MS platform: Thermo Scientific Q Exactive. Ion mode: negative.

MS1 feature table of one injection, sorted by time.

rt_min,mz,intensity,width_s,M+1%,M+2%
4.43,217.011,9.9e4,8,-,-
4.43,338.041,5.3e4,6,-,-
4.43,171.066,4.9e4,10,-,-
4.43,84.020,3.2e4,12,-,-
4.43,152.883,3.0e4,4,-,-
4.43,150.886,2.5e4,4,-,-
4.43,227.005,1.8e4,37,-,-
4.43,181.025,1.7e4,15,-,-
4.43,155.046,1.7e4,5,-,-
4.44,224.067,6.7e4,7,-,-
4.44,136.891,6.2e4,5,-,-
4.44,139.015,4.7e4,20,-,-
4.44,94.030,4.2e4,26,-,-
4.44,136.076,3.6e4,5,-,-
4.44,258.055,3.2e4,12,-,-
4.44,135.894,2.4e4,5,-,-
4.44,207.069,2.0e4,6,-,-
4.44,162.030,1.9e4,26,-,-
4.44,96.028,1.9e4,7,-,-
4.44,231.087,1.8e4,7,-,-
4.44,205.053,1.6e4,6,-,-
4.44,196.072,1.6e4,19,-,-
4.44,98.967,1.5e4,11,-,-
4.45,333.111,3.1e4,4,-,-
4.46,181.053,2.2e4,11,-,-
4.46,141.923,1.9e4,133,-,-
4.46,252.978,1.6e4,20,-,-
4.46,357.155,7.1e4,10,18,-
4.46,210.931,3.1e4,11,-,-
4.47,197.020,1.7e4,162,-,-
4.48,194.905,5.1e4,18,-,-
4.48,121.072,2.6e4,64,-,-
4.48,105.038,2.5e4,51,-,-
4.48,145.051,2.0e4,4,-,-
4.48,354.086,1.8e4,20,-,-
4.48,208.934,7.5e4,20,-,-
4.48,250.981,4.3e4,17,-,-
4.49,198.954,2.5e4,39,-,-
4.50,258.920,2.6e4,35,-,-
4.51,276.931,2.2e4,36,-,-
